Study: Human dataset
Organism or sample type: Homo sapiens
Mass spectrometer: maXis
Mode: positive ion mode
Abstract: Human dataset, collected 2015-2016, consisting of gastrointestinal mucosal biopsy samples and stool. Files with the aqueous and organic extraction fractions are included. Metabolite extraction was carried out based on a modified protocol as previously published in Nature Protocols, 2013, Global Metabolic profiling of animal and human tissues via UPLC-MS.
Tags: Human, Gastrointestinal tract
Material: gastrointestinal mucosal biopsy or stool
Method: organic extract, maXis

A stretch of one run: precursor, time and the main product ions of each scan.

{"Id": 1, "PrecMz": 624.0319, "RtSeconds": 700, "mz": [393.9681,413.9750,455.9867,475.9909,477.9869,540.0029,541.0074,558.0148,622.0275,624.0330], "intensity": [0.04,0.02,0.03,0.03,0.07,0.15,0.02,0.05,1.00,0.02]}

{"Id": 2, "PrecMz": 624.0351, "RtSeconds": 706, "mz": [331.9541,393.9712,415.9753,455.9878,475.9955,477.9907,540.0079,558.0181,622.0320,624.0360], "intensity": [0.03,0.04,0.03,0.03,0.04,0.07,0.15,0.06,1.00,0.03]}

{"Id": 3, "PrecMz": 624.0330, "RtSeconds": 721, "mz": [393.9712,413.9778,455.9885,475.9922,477.9893,540.0063,541.0089,558.0170,622.0300,624.0379], "intensity": [0.04,0.02,0.03,0.04,0.07,0.14,0.03,0.05,1.00,0.03]}

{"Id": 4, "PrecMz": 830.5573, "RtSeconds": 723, "mz": [138.0592,146.9783,184.0728,185.0745,388.1792,500.3090,637.4490,645.4788,647.5961,688.6393], "intensity": [0.15,0.18,1.00,0.17,0.15,0.18,0.15,0.16,0.20,0.15]}

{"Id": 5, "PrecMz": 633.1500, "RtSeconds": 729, "mz": [109.1068,225.0671,256.0879,264.2682,272.2463,282.2837,287.0054,299.0587,614.6492,633.1524], "intensity": [0.13,0.10,0.12,0.24,0.10,0.14,0.15,0.10,0.10,1.00]}

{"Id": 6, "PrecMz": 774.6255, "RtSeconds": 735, "mz": [121.0999,125.0052,127.1100,184.0723,185.0770,337.2713,339.2860,573.5014,591.5732,633.5740], "intensity": [0.08,0.08,0.09,1.00,0.15,0.08,0.11,0.08,0.09,0.13]}

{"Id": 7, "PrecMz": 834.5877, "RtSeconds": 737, "mz": [139.1561,184.0733,185.0770,207.9978,222.0904,652.5976,747.5208,776.6027,777.5999,778.6069], "intensity": [0.09,1.00,0.19,0.10,0.19,0.11,0.10,0.10,0.09,0.09]}

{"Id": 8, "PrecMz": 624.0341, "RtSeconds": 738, "mz": [393.9722,413.9745,415.9726,455.9859,475.9933,477.9903,540.0067,558.0167,622.0305,624.0331], "intensity": [0.04,0.03,0.03,0.03,0.04,0.05,0.14,0.06,1.00,0.03]}

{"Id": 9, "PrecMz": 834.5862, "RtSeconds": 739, "mz": [146.9819,184.0723,185.0784,354.1363,648.6046,654.6235,776.5864,777.5868,778.6114,834.5854], "intensity": [0.09,1.00,0.11,0.08,0.08,0.09,0.21,0.08,0.11,0.07]}

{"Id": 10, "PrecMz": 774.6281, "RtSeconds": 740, "mz": [121.0999,184.0730,264.2682,274.0925,339.2842,340.2888,564.7599,591.5731,633.5895,771.5265], "intensity": [0.08,1.00,0.11,0.09,0.23,0.20,0.10,0.09,0.19,0.11]}

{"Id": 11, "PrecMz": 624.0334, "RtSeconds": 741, "mz": [393.9710,413.9758,455.9872,475.9938,477.9886,540.0063,541.0102,558.0162,622.0300], "intensity": [0.04,0.02,0.03,0.03,0.06,0.12,0.03,0.06,1.00]}

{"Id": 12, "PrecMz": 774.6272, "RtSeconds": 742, "mz": [184.0729,195.0021,264.2734,337.2684,339.2911,340.2947,633.5847,634.6026,772.6132,774.6235], "intensity": [1.00,0.10,0.12,0.10,0.30,0.15,0.11,0.12,0.10,0.13]}

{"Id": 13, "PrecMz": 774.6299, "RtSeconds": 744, "mz": [184.0724,185.0704,231.1517,339.2897,352.8453,465.9911,494.5955,633.5628,637.7498,728.4939], "intensity": [1.00,0.10,0.08,0.15,0.09,0.09,0.09,0.15,0.08,0.09]}

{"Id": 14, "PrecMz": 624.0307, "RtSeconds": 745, "mz": [393.9699,413.9747,455.9846,475.9949,477.9879,540.0045,541.0084,558.0164,622.0285,624.0324], "intensity": [0.03,0.02,0.04,0.05,0.08,0.15,0.03,0.05,1.00,0.04]}

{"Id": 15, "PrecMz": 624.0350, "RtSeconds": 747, "mz": [393.9703,413.9756,455.9852,475.9955,477.9897,540.0067,541.0101,558.0170,622.0317,624.0350], "intensity": [0.03,0.03,0.03,0.03,0.06,0.13,0.02,0.05,1.00,0.03]}

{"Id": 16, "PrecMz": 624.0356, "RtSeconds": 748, "mz": [393.9710,413.9763,455.9872,475.9968,477.9907,540.0072,541.0074,558.0148,622.0306,624.0329], "intensity": [0.05,0.03,0.04,0.03,0.06,0.16,0.02,0.06,1.00,0.03]}

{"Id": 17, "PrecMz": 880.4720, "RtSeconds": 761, "mz": [102.0905,104.1074,184.0723,284.8152,305.9807,306.9825,474.9784,660.1729,722.4952,880.4753], "intensity": [0.14,0.17,0.18,0.11,1.00,0.33,0.11,0.11,0.11,0.43]}

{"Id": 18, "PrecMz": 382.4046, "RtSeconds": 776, "mz": [133.0821,171.9514,201.0173,256.1322,340.3963,341.1646,341.3917,377.0611,380.2017,382.4047], "intensity": [0.11,0.08,0.09,0.09,0.09,0.08,0.10,0.08,0.09,1.00]}

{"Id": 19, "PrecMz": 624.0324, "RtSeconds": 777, "mz": [393.9707,413.9743,415.9721,455.9851,475.9935,477.9904,540.0063,558.0150,622.0304,624.0326], "intensity": [0.03,0.03,0.03,0.04,0.04,0.06,0.17,0.06,1.00,0.03]}

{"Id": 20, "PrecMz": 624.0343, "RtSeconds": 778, "mz": [393.9716,413.9793,415.9712,455.9886,475.9967,477.9885,540.0052,558.0165,622.0306,624.0319], "intensity": [0.04,0.03,0.02,0.03,0.03,0.06,0.13,0.05,1.00,0.03]}

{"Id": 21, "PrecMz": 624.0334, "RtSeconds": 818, "mz": [331.9581,413.9761,415.9713,455.9869,477.9883,540.0062,541.0106,558.0198,622.0300,624.0317], "intensity": [0.03,0.03,0.03,0.04,0.07,0.16,0.04,0.04,1.00,0.04]}

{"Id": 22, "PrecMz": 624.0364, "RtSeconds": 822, "mz": [333.9543,393.9719,413.9802,455.9882,475.9955,477.9907,540.0080,558.0222,622.0321,624.0359], "intensity": [0.03,0.04,0.04,0.05,0.04,0.06,0.17,0.06,1.00,0.03]}

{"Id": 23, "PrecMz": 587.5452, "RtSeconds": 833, "mz": [132.9828,184.8839,216.9201,218.9267,226.9387,249.1311,296.8502,382.8785,421.8987,587.5471], "intensity": [0.05,0.05,0.05,0.06,0.07,0.06,0.05,0.05,0.06,1.00]}

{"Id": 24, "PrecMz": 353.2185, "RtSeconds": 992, "mz": [124.0864,125.0895,148.0867,149.0897,172.0849,189.1130,230.1389,231.1412,254.1357,271.1695], "intensity": [0.14,0.04,0.66,0.06,0.03,0.06,1.00,0.18,0.04,0.04]}

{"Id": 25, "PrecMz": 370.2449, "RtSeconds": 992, "mz": [124.0867,126.9776,148.0876,149.0908,149.9961,165.1139,183.8493,206.1385,231.1379,316.7882], "intensity": [1.00,0.07,0.28,0.11,0.08,0.10,0.06,0.11,0.07,0.07]}

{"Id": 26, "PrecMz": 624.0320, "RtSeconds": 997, "mz": [331.9540,393.9709,413.9782,455.9867,475.9938,477.9891,540.0057,558.0173,622.0295,624.0337], "intensity": [0.03,0.03,0.03,0.03,0.05,0.08,0.17,0.05,1.00,0.03]}

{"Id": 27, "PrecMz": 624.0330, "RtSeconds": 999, "mz": [393.9706,413.9746,415.9690,455.9870,475.9937,477.9878,540.0046,558.0154,622.0286,624.0330], "intensity": [0.03,0.03,0.03,0.02,0.04,0.07,0.15,0.05,1.00,0.04]}

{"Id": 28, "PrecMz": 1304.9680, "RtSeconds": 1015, "mz": [622.0434,681.9407,683.9548,684.9464,701.9622,702.9633,703.9551,711.9546,767.4891,1304.9703], "intensity": [0.17,0.13,0.31,0.13,1.00,0.39,0.41,0.36,0.11,0.18]}

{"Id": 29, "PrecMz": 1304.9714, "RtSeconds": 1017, "mz": [622.0229,683.9545,685.9464,701.9582,703.9582,711.9576,712.9677,1055.3646,1082.0718,1304.9691], "intensity": [0.16,0.37,0.16,1.00,0.80,0.25,0.13,0.17,0.14,0.15]}

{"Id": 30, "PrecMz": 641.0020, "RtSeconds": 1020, "mz": [140.9221,210.9161,268.9950,270.2924,391.7748,453.9257,513.2519,528.7418,582.0167,602.0266], "intensity": [0.49,0.42,0.40,0.42,0.36,0.47,0.42,0.39,0.50,1.00]}
